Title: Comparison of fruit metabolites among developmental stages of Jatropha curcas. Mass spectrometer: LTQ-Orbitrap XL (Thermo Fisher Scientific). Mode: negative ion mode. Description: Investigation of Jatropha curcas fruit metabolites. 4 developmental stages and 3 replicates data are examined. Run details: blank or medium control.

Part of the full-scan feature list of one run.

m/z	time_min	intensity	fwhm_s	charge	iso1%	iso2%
1324.648	33.77	2.8e4	18	-	-	-
964.504	33.80	4.8e4	44	-	-	-
357.246	33.80	3.3e4	11	-	-	-
355.088	33.83	5.9e4	60	-	-	-
1041.635	33.83	3.4e4	35	-	-	-
207.056	33.83	3.2e4	34	-	-	-
700.209	33.86	4.2e4	18	-	-	-
376.296	33.86	3.6e4	23	-	-	-
197.910	33.86	3.1e4	19	-	-	-
720.195	33.89	3.9e4	12	-	-	-
706.248	33.89	2.8e4	16	-	-	-
576.911	33.92	4.6e4	16	-	-	-
402.147	33.95	4.9e4	115	-	-	-
867.291	33.95	4.1e4	30	-	-	-
359.261	33.95	2.9e4	26	-	-	-
348.092	33.97	5.5e4	12	-	-	-
130.992	33.97	4.0e4	81	-	-	-
392.291	33.97	3.2e4	28	-	-	-
296.997	33.97	3.1e4	11	-	-	-
444.971	34.03	5.4e4	125	-	-	-
348.109	34.03	4.3e4	14	-	-	-
469.135	34.03	3.8e4	35	-	-	-
565.251	34.03	2.9e4	21	-	-	-
577.006	34.09	7.0e4	34	-	-	-
791.639	34.09	3.2e4	21	-	-	-
330.979	34.09	2.9e4	14	-	-	-
348.089	34.12	3.9e4	21	-	-	-
1181.435	34.15	5.4e4	14	-	-	-
577.088	34.15	4.9e4	32	-	-	-
341.003	34.15	4.9e4	14	-	-	-
1042.611	34.15	3.9e4	19	-	-	-
577.036	34.15	3.5e4	11	-	-	-
1100.681	34.18	6.3e4	94	-	-	-
444.089	34.18	5.5e4	51	-	-	-
198.960	34.18	3.8e4	42	-	-	-
1162.672	34.21	3.2e4	9	-	-	-
577.173	34.24	6.5e4	23	-	-	-
943.311	34.24	4.7e4	23	-	-	-
220.966	34.24	4.0e4	49	-	-	-
338.135	34.27	5.5e4	16	-	-	-
364.891	34.27	3.7e4	28	-	-	-
576.896	34.27	3.6e4	21	-	-	-
577.161	34.30	5.6e4	21	-	-	-
577.139	34.30	5.6e4	7	-	-	-
280.982	34.30	5.0e4	26	-	-	-
380.975	34.30	3.2e4	19	-	-	-
679.399	34.33	3.9e4	51	-	-	-
376.296	34.33	3.1e4	32	-	-	-
1053.282	34.36	3.1e4	42	-	-	-
359.262	34.39	5.1e4	23	-	-	-
197.912	34.42	3.2e4	30	-	-	-
577.017	34.45	6.1e4	25	-	-	-
420.241	34.45	4.9e4	11	-	-	-
577.125	34.47	5.0e4	34	-	-	-
1465.964	34.47	4.4e4	51	-	-	-
714.514	34.47	3.8e4	32	-	-	-
577.214	34.50	6.0e4	32	-	-	-
577.062	34.50	5.1e4	12	-	-	-
417.092	34.50	5.0e4	21	-	-	-
577.186	34.50	4.6e4	14	-	-	-
348.090	34.50	4.6e4	12	-	-	-
403.145	34.50	4.4e4	44	-	-	-
649.364	34.50	4.1e4	58	-	-	-
344.978	34.50	3.4e4	25	-	-	-
1137.655	34.50	3.2e4	35	-	-	-
387.285	34.53	6.4e4	12	-	-	-
578.111	34.53	5.2e4	122	-	-	-
407.247	34.56	4.6e4	19	-	-	-
422.257	34.56	4.4e4	19	-	-	-
392.291	34.56	3.9e4	67	-	-	-
1162.674	34.56	3.7e4	32	-	-	-
462.909	34.56	2.9e4	30	-	-	-
434.103	34.56	2.9e4	16	-	-	-
454.267	34.59	4.4e4	11	-	-	-
520.215	34.59	4.4e4	64	-	-	-
1041.604	34.59	4.2e4	16	-	-	-
728.271	34.59	4.0e4	58	-	-	-
443.069	34.59	3.8e4	41	-	-	-
700.209	34.59	3.8e4	44	-	-	-
674.121	34.59	3.5e4	21	-	-	-
579.105	34.62	6.6e4	74	-	-	-
188.708	34.62	5.4e4	751	-	-	-
705.253	34.62	5.3e4	143	-	-	-
593.067	34.62	3.2e4	18	-	-	-
349.098	34.65	6.3e4	35	-	-	-
408.268	34.68	3.9e4	16	-	-	-
576.113	34.71	6.3e4	83	-	-	-
412.965	34.71	3.3e4	49	-	-	-
577.284	34.77	5.3e4	16	-	-	-
482.004	34.77	4.9e4	30	-	-	-
339.199	34.77	3.3e4	21	-	-	-
430.972	34.77	3.2e4	34	-	-	-
480.007	34.80	6.5e4	99	-	-	-
223.100	34.80	5.2e4	12	-	-	-
878.332	34.80	4.9e4	132	-	-	-
830.589	34.80	3.1e4	19	-	-	-
577.229	34.83	3.7e4	16	-	-	-
124.980	34.83	3.0e4	39	-	-	-
230.986	34.86	6.2e4	78	-	-	-
786.443	34.86	4.4e4	78	-	-	-
581.227	34.86	4.1e4	28	-	-	-
425.238	34.89	4.1e4	14	-	-	-
722.351	34.89	3.3e4	14	-	-	-
1042.605	34.89	2.8e4	23	-	-	-
359.261	34.95	4.2e4	35	-	-	-
791.639	34.95	2.9e4	28	-	-	-
1100.682	34.98	5.8e4	32	-	-	-
389.235	34.98	4.8e4	14	-	-	-
577.050	34.98	4.7e4	14	-	-	-
380.975	34.98	3.2e4	19	-	-	-
573.067	35.00	4.7e4	35	-	-	-
355.088	35.00	4.1e4	9	-	-	-
294.981	35.00	3.5e4	21	-	-	-
694.391	35.00	2.9e4	14	-	-	-
751.124	35.03	7.1e4	12	-	-	-
188.708	35.03	5.2e4	843	-	-	-
714.514	35.03	4.2e4	32	-	-	-
785.449	35.03	3.7e4	48	-	-	-
411.150	35.03	3.6e4	19	-	-	-
188.683	35.03	3.4e4	64	-	-	-
1324.650	35.06	3.2e4	28	-	-	-
188.735	35.06	2.9e4	11	-	-	-
964.504	35.12	4.5e4	14	-	-	-
1041.606	35.12	4.2e4	23	-	-	-
829.318	35.12	3.8e4	44	-	-	-
395.238	35.12	3.7e4	51	-	-	-
577.156	35.12	3.6e4	23	-	-	-
577.256	35.12	3.6e4	12	-	-	-
435.241	35.15	4.7e4	102	-	-	-
676.117	35.15	4.6e4	26	-	-	-
565.250	35.15	3.6e4	21	-	-	-
197.914	35.15	3.1e4	19	-	-	-
251.071	35.18	6.7e4	30	-	-	-
434.103	35.18	3.6e4	16	-	-	-
420.241	35.18	3.2e4	30	-	-	-
1137.661	35.18	3.1e4	7	-	-	-
520.214	35.21	4.6e4	100	-	-	-
577.124	35.24	5.3e4	12	-	-	-
321.173	35.24	4.2e4	18	-	-	-
1162.673	35.24	3.5e4	21	-	-	-
316.947	35.24	2.9e4	12	-	-	-
576.941	35.27	5.5e4	16	-	-	-
878.333	35.27	4.5e4	34	-	-	-
355.088	35.27	3.0e4	12	-	-	-
220.966	35.27	2.9e4	18	-	-	-
198.962	35.30	7.0e4	14	-	-	-
511.302	35.30	5.5e4	145	-	-	-
577.244	35.30	5.1e4	23	-	-	-
570.102	35.30	3.2e4	25	-	-	-
445.236	35.30	3.1e4	18	-	-	-
577.133	35.33	4.8e4	14	-	-	-
527.288	35.33	4.7e4	32	-	-	-
124.980	35.33	3.2e4	12	-	-	-
482.004	35.33	3.0e4	11	-	-	-
366.112	35.36	3.5e4	25	-	-	-
728.271	35.39	4.9e4	19	-	-	-
577.168	35.42	5.6e4	39	-	-	-
577.180	35.42	3.9e4	46	-	-	-
577.062	35.45	4.5e4	25	-	-	-
692.376	35.45	3.9e4	25	-	-	-
304.098	35.45	3.7e4	23	-	-	-
687.576	35.48	5.3e4	30	-	-	-
390.275	35.48	3.0e4	18	-	-	-
349.098	35.51	4.8e4	37	-	-	-
430.972	35.53	5.5e4	32	-	-	-
964.504	35.53	3.5e4	30	-	-	-
577.357	35.56	5.8e4	16	-	-	-
211.036	35.56	4.3e4	9	-	-	-
396.103	35.56	3.8e4	28	-	-	-
188.683	35.59	3.6e4	151	-	-	-
408.286	35.59	3.5e4	19	-	-	-
836.357	35.62	5.5e4	88	-	-	-
765.486	35.65	4.1e4	9	-	-	-
801.463	35.68	6.3e4	30	-	-	-
188.733	35.68	3.5e4	42	-	-	-
927.296	35.71	3.8e4	14	-	-	-
327.075	35.74	6.5e4	11	-	-	-
577.268	35.74	5.8e4	21	-	-	-
220.965	35.74	4.2e4	19	-	-	-
830.588	35.74	4.0e4	9	-	-	-
573.068	35.74	3.4e4	16	-	-	-
628.237	35.74	3.2e4	16	-	-	-
338.133	35.77	5.4e4	41	-	-	-
578.111	35.77	3.0e4	18	-	-	-
579.212	35.80	4.9e4	58	-	-	-
451.290	35.80	4.9e4	30	-	-	-
339.199	35.80	3.8e4	23	-	-	-
243.196	35.80	3.5e4	28	-	-	-
750.535	35.83	5.3e4	25	-	-	-
878.333	35.83	5.2e4	18	-	-	-
430.972	35.83	4.9e4	11	-	-	-
577.316	35.83	4.0e4	21	-	-	-
577.330	35.83	3.2e4	16	-	-	-
348.094	35.83	3.1e4	21	-	-	-
577.152	35.83	3.1e4	30	-	-	-
715.221	35.83	2.9e4	19	-	-	-
577.250	35.86	4.9e4	25	-	-	-
396.103	35.86	4.5e4	34	-	-	-
420.241	35.89	3.8e4	21	-	-	-
390.275	35.89	3.7e4	21	-	-	-
